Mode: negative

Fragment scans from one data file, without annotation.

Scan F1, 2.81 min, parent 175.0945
175.0946 <100>

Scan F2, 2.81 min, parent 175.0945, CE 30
99.0790 <10>, 118.9631 <24>, 129.0891 <48>, 146.9581 <100>, 147.0427 <8>, 175.0943 <75>

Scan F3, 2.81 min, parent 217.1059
217.1059 <100>

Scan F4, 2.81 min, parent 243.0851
243.0854 <100>

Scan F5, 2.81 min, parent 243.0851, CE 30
72.6625 <67>, 96.8613 <100>, 139.0737 <87>

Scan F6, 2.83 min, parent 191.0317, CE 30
85.0269 <22>, 87.0061 <26>, 102.9461 <36>, 111.0059 <100>, 119.0472 <5>, 129.0164 <6>, 129.0310 <8>, 146.9356 <9>, 147.0422 <30>, 163.0371 <8>, 191.0326 <9>

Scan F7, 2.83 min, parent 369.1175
369.1178 <100>

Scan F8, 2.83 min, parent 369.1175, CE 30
145.0266 <100>

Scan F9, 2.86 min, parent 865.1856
251.0541 <6>, 281.0656 <100>, 282.0681 <10>, 355.1025 <64>, 356.1052 <8>, 865.1896 <17>

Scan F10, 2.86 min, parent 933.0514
311.1124 <5>, 355.1025 <100>, 356.1052 <12>, 865.1896 <27>, 866.1915 <11>, 920.0620 <7>, 920.5632 <6>, 933.0514 <19>

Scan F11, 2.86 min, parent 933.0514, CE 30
96.8559 <44>, 96.8629 <100>

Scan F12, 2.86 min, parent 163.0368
163.0369 <100>

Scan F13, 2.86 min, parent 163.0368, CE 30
119.0473 <100>, 163.0372 <12>

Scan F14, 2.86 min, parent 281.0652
251.0541 <6>, 252.0581 <1>, 281.0656 <100>

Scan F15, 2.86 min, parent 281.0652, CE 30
109.0267 <9>, 119.0473 <47>, 135.0267 <17>, 163.0370 <100>

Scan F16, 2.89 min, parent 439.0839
371.0979 <100>, 372.1000 <16>

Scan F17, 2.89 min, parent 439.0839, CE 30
371.0946 <100>

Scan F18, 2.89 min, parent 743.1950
743.1956 <100>

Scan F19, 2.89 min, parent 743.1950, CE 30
72.4410 <74>, 96.8613 <100>

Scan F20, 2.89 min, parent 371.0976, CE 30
121.0268 <80>, 249.0576 <90>, 371.0962 <100>

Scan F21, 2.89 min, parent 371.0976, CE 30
72.4597 <60>, 96.8580 <100>

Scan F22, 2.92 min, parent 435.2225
135.0419 <2>, 161.0212 <1>, 309.0603 <29>, 310.0627 <3>, 353.0501 <27>, 354.0526 <3>, 435.2229 <100>

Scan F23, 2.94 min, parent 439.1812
295.0795 <1>, 439.1814 <100>

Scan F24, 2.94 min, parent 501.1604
439.1814 <100>, 440.1835 <15>, 465.1023 <6>, 501.1613 <30>

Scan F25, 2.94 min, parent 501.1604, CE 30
145.0266 <100>, 501.1606 <37>

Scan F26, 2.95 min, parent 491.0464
295.0795 <6>, 296.0821 <1>, 491.0468 <100>

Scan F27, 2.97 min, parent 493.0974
415.0639 <18>, 416.0671 <3>, 417.0652 <1>, 493.0979 <100>

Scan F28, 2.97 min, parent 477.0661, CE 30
299.9908 <47>, 315.0124 <100>, 477.0684 <85>

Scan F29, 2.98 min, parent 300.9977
300.9979 <100>

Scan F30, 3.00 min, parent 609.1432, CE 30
73.0992 <71>, 96.8619 <100>

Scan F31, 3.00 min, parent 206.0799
206.0800 <100>

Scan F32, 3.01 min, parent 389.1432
345.1536 <51>, 346.1561 <8>, 389.1435 <100>

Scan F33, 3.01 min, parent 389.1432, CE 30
72.7894 <61>, 96.8610 <100>

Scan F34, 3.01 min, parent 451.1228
281.0651 <21>, 433.2067 <100>, 434.2086 <16>, 451.1231 <13>

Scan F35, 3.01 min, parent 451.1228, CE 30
161.0211 <100>, 179.0321 <19>, 451.1219 <65>

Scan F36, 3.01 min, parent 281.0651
281.0651 <100>

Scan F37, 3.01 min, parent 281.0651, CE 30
75.0064 <12>, 96.8569 <15>, 119.0467 <29>, 135.0272 <100>, 163.0368 <53>

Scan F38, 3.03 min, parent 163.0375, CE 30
119.0476 <100>, 163.0371 <10>

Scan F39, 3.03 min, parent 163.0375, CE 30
96.8570 <7>, 96.8640 <4>, 119.0472 <100>, 163.0369 <13>

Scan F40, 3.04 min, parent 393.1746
377.1802 <100>, 378.1829 <14>, 393.1746 <60>

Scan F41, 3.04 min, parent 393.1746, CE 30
59.0116 <74>, 71.0114 <60>, 72.9250 <10>, 85.0266 <10>, 89.0217 <100>, 96.8622 <12>, 99.0059 <10>, 101.0218 <44>, 113.0216 <31>, 119.0321 <15>, 131.0317 <18>, 149.0424 <39>, 161.0423 <11>, 179.0527 <16>, 191.0534 <20>, 393.1744 <67>

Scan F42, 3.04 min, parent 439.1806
377.1802 <29>, 378.1829 <4>, 393.1746 <18>, 394.1777 <2>, 439.1806 <100>

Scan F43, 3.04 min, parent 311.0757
311.0757 <100>

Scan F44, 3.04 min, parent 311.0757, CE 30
96.8567 <16>, 96.8636 <16>, 134.0341 <50>, 193.0479 <100>

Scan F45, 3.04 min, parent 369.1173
369.1170 <100>

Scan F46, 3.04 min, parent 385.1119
385.1113 <100>

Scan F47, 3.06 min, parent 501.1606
431.1896 <23>, 432.1940 <4>, 501.1613 <100>

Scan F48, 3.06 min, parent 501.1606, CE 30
96.8593 <46>, 145.0267 <66>, 501.1598 <100>

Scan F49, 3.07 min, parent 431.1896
345.1536 <79>, 346.1556 <12>, 431.1896 <100>

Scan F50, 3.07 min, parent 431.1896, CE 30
205.1212 <100>

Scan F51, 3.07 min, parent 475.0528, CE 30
96.8567 <16>, 96.8635 <17>, 271.0235 <26>, 299.0180 <100>
